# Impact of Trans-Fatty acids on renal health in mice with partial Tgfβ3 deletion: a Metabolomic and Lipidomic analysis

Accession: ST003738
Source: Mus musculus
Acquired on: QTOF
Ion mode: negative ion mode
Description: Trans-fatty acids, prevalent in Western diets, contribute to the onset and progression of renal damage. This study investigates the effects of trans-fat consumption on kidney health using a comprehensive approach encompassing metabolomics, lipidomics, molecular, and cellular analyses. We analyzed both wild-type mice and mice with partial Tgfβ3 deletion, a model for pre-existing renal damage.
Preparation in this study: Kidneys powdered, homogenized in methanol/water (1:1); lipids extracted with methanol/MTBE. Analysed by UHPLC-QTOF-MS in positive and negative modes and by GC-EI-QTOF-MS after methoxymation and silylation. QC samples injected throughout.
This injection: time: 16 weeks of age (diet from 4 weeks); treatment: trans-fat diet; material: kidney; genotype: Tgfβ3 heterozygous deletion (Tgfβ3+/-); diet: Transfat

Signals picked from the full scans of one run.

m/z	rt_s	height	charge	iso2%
305.862	1905	1.5e3	-	-
390.877	1905	9.7e2	-	-
365.890	1906	1.4e3	-	-
340.983	1906	1.0e3	-	-
119.932	1907	1.1e3	-	-
384.862	1907	9.5e2	-	-
185.925	1908	9.8e2	-	-
363.928	1908	9.8e2	-	-
278.910	1909	1.1e3	-	-
342.849	1909	1.0e3	-	-
105.014	1910	1.2e3	-	-
268.982	1910	1.2e3	-	-
250.984	1913	1.1e3	-	-
233.936	1914	1.3e3	-	-
1047.937	1915	1.5e3	-	-
297.901	1915	1.0e3	-	-
754.075	1915	1.0e3	-	-
309.859	1916	9.5e2	-	-
100.953	1918	2.8e3	-	-
225.026	1919	1.2e3	-	-
711.836	1925	9.5e2	-	-
439.889	1926	1.3e3	-	-
371.901	1926	1.0e3	-	-
588.896	1927	2.2e3	-	-
148.955	1927	1.1e3	-	-
514.891	1929	1.4e3	-	-
473.285	1929	9.5e2	-	-
734.825	1930	1.3e3	-	-
452.922	1931	2.2e3	-	-
666.838	1931	1.7e3	-	-
650.865	1931	1.0e3	-	-
806.976	1934	1.2e3	-	-
724.870	1934	9.9e2	-	-
325.905	1935	1.4e3	-	-
600.852	1936	1.5e3	-	-
660.819	1936	1.0e3	-	-
670.833	1936	1.0e3	-	-
656.884	1937	1.4e3	-	-
582.879	1937	1.2e3	-	-
802.811	1938	1.1e3	-	-
185.926	1938	1.0e3	-	-
602.848	1938	9.7e2	-	-
814.767	1938	9.6e2	-	-
384.935	1939	2.9e3	-	-
598.852	1939	2.0e3	-	-
466.874	1939	1.1e3	-	-
520.909	1940	2.4e3	-	-
262.912	1940	1.4e3	-	-
748.780	1940	1.3e3	-	-
805.984	1941	3.9e3	-	-
532.866	1941	1.3e3	-	-
462.879	1942	2.1e3	-	-
530.866	1942	1.5e3	-	-
148.941	1942	1.3e3	-	-
233.931	1942	1.0e3	-	-
544.819	1943	1.5e3	-	-
610.808	1943	1.3e3	-	-
196.921	1943	1.3e3	-	-
746.782	1943	1.2e3	-	-
464.878	1944	1.9e3	-	-
678.795	1944	1.8e3	-	-
478.828	1944	1.5e3	-	-
88.945	1944	1.1e3	-	-
250.145	1945	1.2e3	-	-
816.766	1945	1.0e3	-	-
214.913	1945	9.6e2	-	-
136.894	1946	1.1e3	-	-
682.792	1946	1.0e3	-	-
546.816	1946	1.0e3	-	-
398.886	1947	2.6e3	-	-
668.839	1947	1.6e3	-	-
106.927	1947	1.5e3	-	-
408.843	1947	1.5e3	-	-
390.875	1947	1.2e3	-	-
882.754	1947	1.0e3	-	-
148.918	1948	2.7e3	-	-
458.863	1948	1.4e3	-	-
614.803	1948	1.1e3	-	-
736.824	1948	1.0e3	-	-
680.793	1949	1.2e3	-	-
132.935	1949	9.5e2	-	-
612.807	1950	1.3e3	-	-
232.891	1950	1.1e3	-	-
1024.928	1950	1.1e3	-	-
340.857	1951	3.9e3	-	-
968.004	1951	3.2e3	-	-
130.941	1951	2.7e3	-	-
342.854	1951	2.3e3	-	-
476.831	1951	1.9e3	-	-
308.907	1951	1.4e3	-	-
344.857	1951	9.6e2	-	-
474.835	1952	2.2e3	-	-
154.991	1952	1.4e3	-	-
274.864	1952	1.2e3	-	-
542.821	1953	1.9e3	-	-
326.878	1953	1.3e3	-	-
97.005	1953	9.5e2	-	-
93.045	1954	1.6e3	-	-
336.860	1955	3.7e3	-	-
100.953	1955	3.3e3	-	-
406.853	1955	1.7e3	-	-
172.909	1955	1.0e3	-	-
594.838	1955	9.4e2	-	-
540.821	1956	1.8e3	-	-
143.937	1956	1.1e3	-	-
744.781	1956	9.8e2	-	-
191.932	1957	2.2e3	-	-
337.864	1957	1.4e3	-	-
526.850	1957	1.4e3	-	-
272.866	1957	1.4e3	-	-
144.943	1958	3.1e3	-	-
1023.976	1958	2.6e3	-	-
472.833	1958	2.1e3	1	-
335.862	1958	1.9e3	-	-
219.952	1958	1.5e3	-	-
560.978	1958	1.4e3	-	-
676.794	1958	1.3e3	-	-
97.947	1958	1.3e3	-	-
608.807	1958	1.3e3	-	-
483.855	1958	1.1e3	-	-
710.970	1958	9.6e2	-	-
104.996	1959	1.3e3	-	-
410.989	1959	1.2e3	-	-
404.848	1959	1.2e3	-	-
524.975	1959	1.2e3	-	-
141.890	1959	1.1e3	-	-
173.962	1959	1.0e3	-	-
380.921	1959	1.0e3	-	-
395.897	1959	9.6e2	-	-
128.035	1960	3.3e3	-	-
200.940	1960	2.6e3	-	-
183.970	1960	2.0e3	-	-
126.936	1960	1.8e3	-	-
304.983	1960	1.5e3	-	-
474.980	1960	1.2e3	-	-
512.873	1960	1.1e3	-	-
175.910	1960	1.0e3	-	-
198.941	1961	3.7e3	-	-
158.893	1961	3.3e3	-	-
164.895	1961	3.3e3	-	-
144.958	1961	3.1e3	-	-
148.900	1961	2.7e3	-	-
188.946	1961	2.1e3	-	-
139.892	1961	2.1e3	-	-
203.973	1961	1.8e3	-	-
178.911	1961	1.6e3	-	-
137.025	1961	1.6e3	-	-
510.981	1961	1.5e3	-	-
460.984	1961	1.4e3	-	-
792.952	1961	1.3e3	-	-
128.933	1961	1.3e3	-	-
241.051	1961	1.3e3	-	-
270.980	1961	1.1e3	-	-
974.935	1961	1.0e3	-	-
412.981	1961	1.0e3	-	-
348.096	1962	2.3e3	-	-
227.071	1962	2.0e3	-	-
135.045	1962	2.0e3	-	-
524.041	1962	1.8e3	-	-
254.987	1962	1.6e3	-	-
424.984	1962	1.5e3	-	-
610.975	1962	1.5e3	-	-
660.971	1962	1.3e3	-	-
354.980	1962	1.3e3	-	-
374.987	1962	1.3e3	-	-
462.978	1962	1.3e3	-	-
471.837	1962	1.1e3	-	-
358.986	1962	1.1e3	-	-
149.024	1962	1.0e3	-	-
290.091	1963	3.4e3	-	-
388.874	1963	3.1e3	-	-
466.036	1963	2.7e3	-	-
456.861	1963	2.2e3	-	-
276.896	1963	1.9e3	-	-
306.910	1963	1.9e3	-	-
272.960	1963	1.7e3	-	-
466.824	1963	1.5e3	-	-
232.892	1963	1.4e3	-	-
303.913	1963	1.4e3	-	-
626.970	1963	1.3e3	-	-
670.779	1963	1.1e3	-	-
654.807	1963	1.1e3	-	-
404.978	1963	1.0e3	-	-
278.908	1963	1.0e3	-	-
393.979	1963	9.4e2	-	-
142.993	1964	3.7e3	-	-
390.006	1964	3.4e3	-	-
372.900	1964	3.3e3	-	-
164.928	1964	3.1e3	-	-
160.976	1964	2.9e3	-	-
206.973	1964	2.7e3	-	-
440.888	1964	2.5e3	-	-
333.077	1964	2.4e3	-	-
86.977	1964	2.2e3	-	-
148.955	1964	1.8e3	-	-
508.874	1964	1.6e3	-	-
166.924	1964	1.6e3	-	-
524.849	1964	1.5e3	-	-
379.977	1964	1.4e3	-	-
437.814	1964	1.4e3	-	-
